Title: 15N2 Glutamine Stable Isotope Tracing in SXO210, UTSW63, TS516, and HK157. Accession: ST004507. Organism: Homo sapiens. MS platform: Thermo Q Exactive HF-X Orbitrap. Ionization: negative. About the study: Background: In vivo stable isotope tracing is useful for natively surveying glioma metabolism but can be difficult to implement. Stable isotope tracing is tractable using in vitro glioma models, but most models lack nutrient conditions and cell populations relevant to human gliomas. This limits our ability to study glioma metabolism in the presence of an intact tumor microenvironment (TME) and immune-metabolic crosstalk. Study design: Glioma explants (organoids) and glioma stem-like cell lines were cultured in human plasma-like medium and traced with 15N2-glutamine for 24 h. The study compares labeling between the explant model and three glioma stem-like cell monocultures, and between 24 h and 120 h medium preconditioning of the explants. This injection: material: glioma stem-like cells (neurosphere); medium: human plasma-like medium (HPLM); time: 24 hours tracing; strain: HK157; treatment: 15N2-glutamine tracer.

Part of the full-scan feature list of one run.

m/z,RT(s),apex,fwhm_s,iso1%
73.030,670,1.5e6,9,-
136.015,670,8.6e5,13,-
238.870,670,8.4e5,5,-
229.048,671,1.7e6,12,-
240.871,673,1.7e6,8,-
238.870,673,1.1e6,6,-
237.871,673,9.9e5,9,2
234.872,673,9.5e5,8,-
116.929,674,2.5e6,8,-
94.981,674,1.3e6,7,-
194.906,675,3.9e6,12,-
141.017,680,2.9e6,7,-
172.958,682,2.2e6,8,-
73.030,682,1.6e6,11,-
119.035,685,2.4e6,5,-
73.030,687,1.4e6,9,-
194.906,689,4.7e6,15,-
172.958,689,2.2e6,7,-
73.030,689,1.7e6,15,-
229.048,689,1.6e6,12,-
168.989,690,9.4e6,21,-
141.017,691,2.9e6,14,-
194.906,695,5.7e6,5,-
116.929,695,4.3e6,20,-
172.958,695,2.0e6,6,-
101.061,696,1.8e6,12,-
73.029,697,1.5e6,5,-
168.989,701,9.4e6,34,-
194.906,705,5.3e6,8,-
116.929,705,4.9e6,6,-
136.015,705,8.7e5,28,-
215.033,705,8.5e5,59,-
229.048,707,1.6e6,35,-
194.906,709,6.6e6,6,-
119.035,711,2.7e6,13,-
94.981,711,1.2e6,7,-
194.906,712,6.6e6,8,-
141.017,717,3.0e6,51,-
73.030,718,1.6e6,15,-
194.906,721,8.4e6,6,-
116.929,721,7.5e6,18,-
179.014,722,1.3e6,26,-
134.895,724,8.9e5,7,-
116.929,725,1.2e7,8,-
194.906,726,1.2e7,7,-
119.035,726,3.1e6,34,4
73.030,728,1.7e6,8,-
136.015,728,8.4e5,26,-
195.906,730,2.0e6,19,7
194.906,731,1.2e7,11,0
116.929,731,1.2e7,7,-
272.883,731,2.3e6,43,-
117.929,732,1.3e6,22,-
229.048,737,1.3e6,13,-
172.958,742,1.7e6,12,-
73.030,742,1.6e6,9,3
116.929,743,8.8e6,11,-
94.981,743,1.5e6,26,-
172.958,748,1.7e6,6,-
229.048,748,1.3e6,120,-
221.025,748,9.2e5,67,-
116.929,750,4.7e6,9,-
73.030,753,1.5e6,8,-
172.958,757,2.1e6,12,-
73.030,759,1.4e6,6,-
141.017,762,2.7e6,9,-
94.981,763,1.1e6,6,-
168.989,764,8.3e6,16,-
119.035,769,2.4e6,10,-
73.030,769,1.5e6,5,-
194.906,770,5.0e6,18,-
320.063,770,4.6e6,9,13
302.052,770,2.8e6,9,10
191.020,770,2.5e6,14,5
165.019,770,1.0e6,74,-
240.052,770,1.0e6,8,10
101.061,771,1.7e6,5,-
406.903,771,1.4e6,137,-
94.981,772,1.3e6,12,-
137.004,774,1.0e6,78,-
165.019,776,1.0e6,32,-
119.035,777,3.0e6,21,-
168.989,779,7.9e6,16,-
94.981,779,1.1e6,7,-
73.030,781,1.6e6,22,-
94.981,784,1.2e6,5,-
179.014,791,2.0e6,67,-
141.017,792,2.9e6,26,-
221.025,792,1.2e6,46,-
172.958,798,1.9e6,35,-
94.981,798,1.3e6,21,-
119.035,799,2.7e6,7,-
168.989,804,8.5e6,58,-
73.030,807,1.5e6,8,-
94.981,809,1.2e6,3,-
73.030,813,1.4e6,7,-
165.019,818,9.4e5,37,-
94.981,823,1.1e6,6,-
73.030,825,1.5e6,9,-
119.035,835,2.5e6,8,-
194.906,835,2.5e6,11,-
73.030,835,1.5e6,5,-
191.020,835,1.3e6,26,-
94.981,837,1.2e6,30,-
119.035,839,3.1e6,8,-
221.025,841,1.5e6,50,-
172.958,842,1.8e6,28,-
101.061,842,1.8e6,35,-
141.017,843,3.0e6,61,-
194.906,850,2.3e6,12,-
137.004,850,1.5e6,90,-
191.020,850,1.3e6,21,-
165.019,850,8.9e5,9,-
119.035,851,2.9e6,31,-
168.989,853,7.7e6,35,-
94.981,853,9.1e5,8,-
73.029,856,1.3e6,6,-
221.025,860,1.5e6,11,-
328.925,860,1.1e6,163,-
73.030,861,1.4e6,6,-
221.025,866,1.5e6,7,-
73.030,866,1.5e6,12,-
191.020,866,1.3e6,8,-
165.019,866,9.1e5,16,-
141.017,867,2.9e6,13,-
179.014,867,2.5e6,74,-
194.906,867,2.1e6,16,-
172.958,870,1.7e6,4,-
221.025,870,1.5e6,4,-
94.981,870,1.2e6,14,-
168.989,879,5.8e7,7,3
234.981,879,2.5e6,7,-
168.989,885,1.1e8,6,3
234.981,885,5.0e6,6,-
239.060,885,2.0e6,10,7
384.830,885,1.2e6,11,-
384.960,886,9.3e5,11,-
384.957,886,9.1e5,12,-
385.110,887,1.1e6,12,7
168.989,889,1.0e8,6,3
234.981,889,4.5e6,6,-
239.060,889,2.5e6,5,5
384.958,889,1.1e6,13,-
223.028,890,2.4e6,13,-
168.989,900,1.0e8,6,3
234.981,900,4.3e6,11,5
239.060,900,2.0e6,7,-
384.833,900,1.0e6,7,7
384.961,903,1.4e6,7,-
94.981,903,1.1e6,5,-
168.989,911,5.7e7,9,-
94.981,913,2.5e6,9,-
168.989,917,5.6e7,3,3
101.061,917,1.4e6,16,-
163.062,921,9.2e5,16,-
384.979,923,2.5e6,5,-
94.981,925,5.7e6,8,-
168.989,926,1.3e8,13,3
384.972,926,1.2e8,19,7
234.981,926,4.5e6,9,-
163.062,926,1.5e6,5,6
94.981,927,5.5e6,7,-
94.981,928,6.0e6,7,-
384.983,929,2.0e6,12,-
168.949,929,1.5e6,7,3
155.002,929,1.3e6,14,-
119.035,929,1.3e6,10,-
168.993,929,1.2e6,10,-
73.029,929,1.1e6,13,-
94.993,929,9.4e5,9,-
384.986,929,9.3e5,10,-
87.045,929,9.2e5,15,-
94.981,931,6.6e6,5,-
101.061,931,2.9e6,14,5
221.025,931,2.0e6,13,6
179.014,931,1.5e6,9,-
168.994,931,9.0e5,13,-
